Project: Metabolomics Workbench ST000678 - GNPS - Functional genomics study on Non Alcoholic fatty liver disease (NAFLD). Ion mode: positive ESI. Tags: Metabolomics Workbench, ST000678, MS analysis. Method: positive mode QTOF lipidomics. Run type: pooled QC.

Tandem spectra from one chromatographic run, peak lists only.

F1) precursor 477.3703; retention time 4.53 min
peak_mz	Abund
59.062	35
86.072	4
88.112	3
198.125	3
335.185	3
376.281	11
417.142	5
436.316	35
460.277	6
477.363	100

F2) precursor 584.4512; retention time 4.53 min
peak_mz	Abund
133.064	9
156.073	12
177.089	57
315.180	30
371.204	9
441.322	100
549.420	16
567.407	22
567.457	42
567.490	14

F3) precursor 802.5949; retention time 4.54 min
peak_mz	Abund
184.071	8
395.304	1
617.500	1
619.477	1
643.530	10
661.491	2
766.543	1
784.563	15
784.599	5
802.583	100

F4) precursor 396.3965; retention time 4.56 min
peak_mz	Abund
59.062	100
102.125	3
118.082	5
118.121	2
295.192	4
309.195	4
336.238	5
379.218	4
379.354	9
396.400	92

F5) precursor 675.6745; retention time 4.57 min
peak_mz	Abund
184.073	96
185.076	18
285.172	11
303.313	3
321.315	11
338.341	100
338.363	4
397.282	9
397.296	39
675.665	32

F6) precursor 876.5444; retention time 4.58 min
peak_mz	Abund
59.062	9
184.070	13
506.363	9
576.529	6
577.518	100
603.531	42
690.429	6
818.589	9
858.554	6
858.594	5

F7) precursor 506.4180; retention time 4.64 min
peak_mz	Abund
88.112	89
147.018	10
227.202	10
377.082	19
377.099	21
377.197	8
433.152	20
489.218	55
489.314	14
506.423	100

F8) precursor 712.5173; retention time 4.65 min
peak_mz	Abund
88.112	78
339.294	26
523.456	64
571.463	100
573.349	15
621.320	15
641.508	24
644.298	31
653.417	24
695.506	25

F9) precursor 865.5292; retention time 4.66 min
peak_mz	Abund
163.112	6
219.174	15
481.223	4
588.510	3
606.233	4
643.286	4
662.308	4
786.507	4
805.315	4
865.536	100

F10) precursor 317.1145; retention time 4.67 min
peak_mz	Abund
88.113	5
98.980	4
170.117	5
214.952	5
246.237	4
256.958	33
257.244	6
275.173	8
298.884	4
317.115	100

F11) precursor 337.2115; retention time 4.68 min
peak_mz	Abund
59.062	100
201.038	5
236.147	4
254.152	2
279.093	6
337.212	55

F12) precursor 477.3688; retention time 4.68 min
peak_mz	Abund
59.063	10
215.143	13
223.051	8
271.209	17
279.112	21
305.036	14
335.179	47
361.103	30
417.158	100
477.369	26

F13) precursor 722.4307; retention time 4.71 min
peak_mz	Abund
102.128	27
509.185	4
565.247	3
621.311	58
722.430	100

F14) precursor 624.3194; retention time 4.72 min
peak_mz	Abund
224.054	2
280.116	2
455.125	3
456.134	3
510.182	2
511.192	9
512.193	13
567.257	4
568.256	12
624.321	100

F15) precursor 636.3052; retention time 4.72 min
peak_mz	Abund
125.001	12
184.067	11
184.078	16
184.095	4
509.197	47
619.308	33
619.417	33
621.305	100
621.336	33

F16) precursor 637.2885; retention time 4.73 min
peak_mz	Abund
223.051	4
279.116	6
335.173	6
453.114	4
509.187	22
565.245	32
581.234	11
581.259	15
621.312	100
622.317	5

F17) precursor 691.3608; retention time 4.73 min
peak_mz	Abund
69.045	1
71.062	15
184.072	6
301.137	1
301.144	1
413.264	11
630.333	1
631.330	1
661.384	1
691.363	100

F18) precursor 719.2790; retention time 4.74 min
peak_mz	Abund
99.092	2
184.073	22
325.093	1
367.096	2
441.300	2
659.268	2
701.527	1
701.558	2
701.584	1
719.280	100

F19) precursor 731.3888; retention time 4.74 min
peak_mz	Abund
111.092	42
184.073	13
572.457	3
572.480	2
589.477	2
590.482	6
621.286	2
621.315	4
713.486	5
731.398	100

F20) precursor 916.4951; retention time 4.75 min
peak_mz	Abund
509.182	5
565.252	7
621.312	100
638.338	66
916.493	11

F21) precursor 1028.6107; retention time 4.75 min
peak_mz	Abund
391.288	2
509.185	4
565.249	7
621.310	100
638.337	41
1028.611	19

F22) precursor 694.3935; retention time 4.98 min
peak_mz	Abund
74.098	7
184.072	4
407.252	2
414.260	4
415.280	8
579.539	65
677.404	2
677.430	17
694.397	100

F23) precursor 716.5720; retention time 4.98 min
peak_mz	Abund
184.071	54
264.268	25
518.485	34
536.495	19
536.524	24
575.490	16
601.521	33
657.442	12
698.495	14
698.552	100

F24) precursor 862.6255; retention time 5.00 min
peak_mz	Abund
264.270	4
363.289	100
385.273	86
520.512	16
585.488	17
673.516	3
803.466	3
827.522	8
844.617	18
845.532	41

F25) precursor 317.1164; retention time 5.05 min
peak_mz	Abund
56.968	3
59.064	5
88.113	1
98.972	4
196.924	3
234.081	5
240.126	4
256.964	30
282.214	2
317.113	100

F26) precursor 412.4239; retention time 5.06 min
peak_mz	Abund
59.062	61
59.069	16
116.109	29
128.108	18
134.103	18
353.348	29
394.411	81
395.353	15
395.382	100
395.393	23

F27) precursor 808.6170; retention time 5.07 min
peak_mz	Abund
184.071	19
496.337	6
623.502	29
638.470	3
649.458	2
697.531	3
749.463	3
750.560	100
750.610	5
790.549	4

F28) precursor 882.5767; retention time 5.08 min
peak_mz	Abund
184.072	9
536.306	1
676.552	2
697.528	3
806.535	2
806.567	7
823.508	2
823.549	2
824.583	39
882.573	100

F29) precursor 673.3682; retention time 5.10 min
peak_mz	Abund
184.072	53
369.351	30
522.370	54
643.393	20
656.453	100

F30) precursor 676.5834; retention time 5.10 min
peak_mz	Abund
125.000	3
184.073	100
185.076	28
658.534	6
674.393	3

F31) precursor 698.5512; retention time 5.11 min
peak_mz	Abund
514.459	10
515.463	54
638.450	14
639.458	100

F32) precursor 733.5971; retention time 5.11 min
peak_mz	Abund
184.073	25
455.311	3
675.546	100
733.592	22

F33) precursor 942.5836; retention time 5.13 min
peak_mz	Abund
264.271	13
502.501	10
520.509	63
538.520	10
682.563	13
700.578	9
844.612	100
862.622	47
942.578	89

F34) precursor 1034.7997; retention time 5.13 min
peak_mz	Abund
414.273	8
638.452	18
643.287	10
644.303	10
697.471	9
697.535	100
698.519	21
700.468	10
700.496	9
1017.640	11

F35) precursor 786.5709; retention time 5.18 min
peak_mz	Abund
184.073	18
627.534	3
645.540	2
701.492	4
728.521	79
768.555	13
786.570	100

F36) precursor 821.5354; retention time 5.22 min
peak_mz	Abund
339.290	100
385.271	57
649.525	5
723.520	2
723.552	2
803.533	7
804.509	2
821.539	85

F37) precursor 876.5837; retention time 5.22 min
peak_mz	Abund
311.253	2
339.290	2
577.516	6
599.500	78
603.541	3
858.621	2
859.526	11
876.584	100

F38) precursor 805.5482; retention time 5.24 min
peak_mz	Abund
184.072	85
185.077	11
413.267	10
414.281	10
415.267	7
540.476	13
664.466	30
723.541	100
770.520	8
787.604	28

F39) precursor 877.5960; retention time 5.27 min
peak_mz	Abund
599.500	20
600.507	100
860.536	20

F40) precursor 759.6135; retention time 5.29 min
peak_mz	Abund
184.073	24
363.287	3
364.294	4
574.497	12
600.507	3
618.514	9
699.539	6
701.557	100

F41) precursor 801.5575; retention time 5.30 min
peak_mz	Abund
184.073	56
185.079	7
618.461	17
624.507	4
626.525	11
642.524	11
728.525	4
742.451	18
767.546	9
783.570	100

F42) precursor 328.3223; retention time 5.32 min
peak_mz	Abund
69.070	4
83.087	4
121.101	5
135.116	7
149.131	6
163.145	4
247.242	30
265.251	34
311.294	100
328.321	30

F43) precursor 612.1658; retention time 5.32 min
peak_mz	Abund
207.030	15
223.061	25
265.020	7
281.051	100
297.081	56
299.064	10
355.071	72
373.082	6
595.142	18
612.166	85

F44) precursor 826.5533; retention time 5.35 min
peak_mz	Abund
184.073	37
327.291	18
337.270	7
385.275	8
387.285	4
549.487	35
791.512	6
808.588	100
809.510	9
809.553	9

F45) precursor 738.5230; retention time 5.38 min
peak_mz	Abund
549.488	100
555.444	2
597.479	10
679.439	3
721.504	11

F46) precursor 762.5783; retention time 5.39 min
peak_mz	Abund
184.073	15
577.511	2
704.521	100
762.573	28

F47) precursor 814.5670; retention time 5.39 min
peak_mz	Abund
184.073	6
337.273	5
339.288	98
361.273	73
625.516	6
756.548	14
779.517	11
796.581	6
797.528	48
814.565	100

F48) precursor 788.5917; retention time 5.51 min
peak_mz	Abund
184.073	14
730.538	100
788.589	25

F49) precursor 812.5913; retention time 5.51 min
peak_mz	Abund
184.072	14
339.288	3
340.291	4
341.294	2
625.519	11
626.522	16
627.525	81
754.539	100

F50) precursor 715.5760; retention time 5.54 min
peak_mz	Abund
146.981	1
184.073	28
510.459	2
532.444	5
574.483	1
655.425	1
656.436	9
697.545	1
698.455	1
715.569	100

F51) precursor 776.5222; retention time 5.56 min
peak_mz	Abund
184.073	24
281.051	13
355.069	30
371.101	26
429.088	15
445.119	16
593.453	16
717.446	16
718.537	100
741.193	14

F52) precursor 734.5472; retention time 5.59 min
peak_mz	Abund
184.074	11
185.075	4
186.077	4
187.082	1
549.486	34
593.454	2
593.509	1
691.441	1
730.528	1
734.549	100

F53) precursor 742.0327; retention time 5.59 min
peak_mz	Abund
184.073	74
569.440	7
569.462	12
570.476	6
693.448	27
694.435	12
694.459	7
730.536	100
731.543	96
742.031	28

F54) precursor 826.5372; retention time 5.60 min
peak_mz	Abund
184.072	4
621.470	1
621.494	1
625.523	1
626.513	1
643.470	11
767.464	10
768.557	1
808.581	6
826.546	100

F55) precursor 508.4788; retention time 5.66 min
peak_mz	Abund
236.236	6
250.254	5
262.254	75
264.276	3
280.263	11
460.448	7
472.446	10
472.473	5
490.464	100
508.472	31

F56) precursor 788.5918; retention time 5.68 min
peak_mz	Abund
184.073	15
603.524	2
730.539	100
770.568	4
788.588	25

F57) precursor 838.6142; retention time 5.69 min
peak_mz	Abund
184.073	11
653.541	3
780.555	100
838.606	33

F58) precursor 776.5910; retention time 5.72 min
peak_mz	Abund
184.073	18
339.288	26
340.293	25
718.538	100
758.545	2
776.581	64

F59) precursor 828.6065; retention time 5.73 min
peak_mz	Abund
184.072	13
339.288	12
375.289	8
645.483	1
768.485	1
770.566	5
793.532	1
810.597	38
811.546	5
828.606	100

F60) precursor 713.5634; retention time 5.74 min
peak_mz	Abund
285.245	3
286.242	3
341.303	2
530.493	15
571.473	6
572.477	100
654.431	2
654.485	36
703.564	2
703.599	2

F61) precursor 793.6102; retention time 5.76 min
peak_mz	Abund
184.072	8
339.289	100
340.293	94
604.539	5
740.527	3
758.544	11
776.552	42

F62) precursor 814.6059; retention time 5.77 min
peak_mz	Abund
184.072	12
629.541	3
756.553	100
814.603	32

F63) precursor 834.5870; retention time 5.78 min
peak_mz	Abund
184.071	11
563.365	4
576.365	2
647.441	2
649.516	20
675.479	7
676.455	6
703.590	3
704.480	2
834.582	100

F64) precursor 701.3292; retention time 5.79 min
peak_mz	Abund
184.071	25
285.242	10
559.471	12
560.477	100

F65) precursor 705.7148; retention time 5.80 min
peak_mz	Abund
86.097	2
125.000	5
184.073	100
185.076	57
186.077	30
687.572	12
703.331	5

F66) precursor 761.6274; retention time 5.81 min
peak_mz	Abund
184.072	24
576.508	3
703.576	100
761.622	20

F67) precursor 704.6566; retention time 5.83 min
peak_mz	Abund
86.097	4
125.000	10
184.073	100
184.962	5
185.075	44
686.568	21
702.331	9

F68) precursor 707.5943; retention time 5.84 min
peak_mz	Abund
86.097	3
125.000	8
184.073	100
185.075	47
705.284	11

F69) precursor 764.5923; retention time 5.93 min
peak_mz	Abund
184.073	17
579.525	6
623.502	21
706.538	100

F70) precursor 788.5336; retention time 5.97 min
peak_mz	Abund
385.275	3
603.533	75
647.503	89
730.543	4
788.530	100

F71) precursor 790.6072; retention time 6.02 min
peak_mz	Abund
184.074	14
369.353	5
649.510	2
732.554	100
790.606	18

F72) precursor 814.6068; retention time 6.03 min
peak_mz	Abund
184.074	6
341.307	4
342.308	5
343.312	2
627.536	12
628.539	19
629.543	100
673.525	3
756.555	51

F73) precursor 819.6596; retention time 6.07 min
peak_mz	Abund
184.073	12
732.553	100
761.580	7
819.659	6

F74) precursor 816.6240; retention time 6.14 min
peak_mz	Abund
184.072	16
627.535	3
733.555	4
758.571	100
816.616	21

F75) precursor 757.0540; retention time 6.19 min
peak_mz	Abund
184.073	100
695.481	5
721.486	4
722.488	7
732.554	26
733.554	14
733.585	5
754.539	26
755.535	26
757.059	20

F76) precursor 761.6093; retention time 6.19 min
peak_mz	Abund
125.000	3
184.074	100
185.077	47
186.078	33
187.080	5
620.534	4
759.149	6

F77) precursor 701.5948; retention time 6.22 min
peak_mz	Abund
253.271	2
264.269	23
265.272	18
282.280	3
502.500	3
503.501	9
520.511	8
521.511	41
539.522	7
683.565	100

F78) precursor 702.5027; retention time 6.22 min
peak_mz	Abund
264.270	12
265.270	15
266.276	7
504.506	5
521.510	8
522.513	24
540.527	5
561.487	100
684.569	69
702.511	73

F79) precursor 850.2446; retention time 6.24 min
peak_mz	Abund
281.051	6
355.071	30
371.103	22
429.089	12
445.122	10
651.532	16
665.552	100
768.541	8
815.203	8
850.245	64

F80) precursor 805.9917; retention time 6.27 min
peak_mz	Abund
184.072	85
623.500	20
747.503	22
747.570	100
747.640	7
748.576	10
780.567	10
784.578	33
785.588	59
786.591	30

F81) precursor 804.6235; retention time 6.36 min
peak_mz	Abund
184.073	16
649.519	9
746.569	100
804.613	55

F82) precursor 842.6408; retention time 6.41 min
peak_mz	Abund
184.073	11
784.586	100
842.636	20

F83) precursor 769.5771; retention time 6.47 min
peak_mz	Abund
339.287	3
340.292	5
341.295	5
579.531	8
580.537	67
625.516	2
626.522	23
627.525	22
628.528	100
752.546	6

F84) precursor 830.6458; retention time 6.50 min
peak_mz	Abund
184.072	16
602.521	3
629.548	2
631.554	2
647.499	7
734.557	2
743.541	4
771.490	3
772.584	100
830.649	32

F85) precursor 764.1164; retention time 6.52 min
peak_mz	Abund
164.010	2
184.072	32
185.077	16
186.077	11
578.525	6
579.533	100
601.518	4
623.503	41
721.462	8
736.584	4

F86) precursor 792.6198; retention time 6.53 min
peak_mz	Abund
184.073	15
605.551	2
606.551	3
607.557	17
651.534	100
734.570	66

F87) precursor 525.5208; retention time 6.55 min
peak_mz	Abund
236.235	2
238.253	3
239.255	3
250.253	27
251.257	29
268.265	4
269.268	5
477.488	4
489.485	9
507.495	100

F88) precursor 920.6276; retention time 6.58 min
peak_mz	Abund
643.565	100
903.597	16
920.622	17

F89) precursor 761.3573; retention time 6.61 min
peak_mz	Abund
86.098	5
125.000	11
184.073	100
184.857	6
184.962	5
185.075	35
496.340	3
497.343	4
578.521	3
759.159	18

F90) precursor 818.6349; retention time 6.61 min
peak_mz	Abund
184.073	11
677.542	3
760.586	100
818.634	23

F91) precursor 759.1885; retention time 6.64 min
peak_mz	Abund
125.001	2
184.073	100
185.076	11
186.076	3

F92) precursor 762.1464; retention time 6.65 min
peak_mz	Abund
86.098	3
125.000	6
184.073	100
185.076	33
186.078	7
759.156	3
760.152	3

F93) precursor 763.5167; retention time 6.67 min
peak_mz	Abund
124.999	3
184.073	100
185.076	47
186.078	35
187.080	5
761.156	6

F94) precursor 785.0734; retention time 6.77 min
peak_mz	Abund
124.999	3
184.073	100
185.076	6
760.588	3
761.588	4
782.563	3
783.084	2
783.566	5
785.083	3

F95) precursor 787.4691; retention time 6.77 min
peak_mz	Abund
86.097	5
125.000	11
184.073	100
184.856	6
184.961	7
185.075	38
522.355	5
523.359	7
604.537	4
785.092	26

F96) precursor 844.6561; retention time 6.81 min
peak_mz	Abund
184.072	11
786.598	100
844.651	21

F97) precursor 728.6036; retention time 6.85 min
peak_mz	Abund
236.238	16
264.268	21
518.540	5
530.523	12
548.543	50
577.538	6
587.516	5
603.536	8
710.595	100
728.594	42

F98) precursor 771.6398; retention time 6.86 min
peak_mz	Abund
184.073	6
339.288	3
340.293	6
341.294	5
342.297	2
627.538	3
628.538	25
629.542	22
630.545	100

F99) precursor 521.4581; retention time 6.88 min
peak_mz	Abund
236.236	2
237.240	3
252.270	2
253.275	2
264.268	16
265.273	20
282.280	2
283.284	2
503.504	5
521.458	100

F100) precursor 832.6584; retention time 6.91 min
peak_mz	Abund
184.073	12
604.537	5
745.559	4
774.601	100
832.650	37
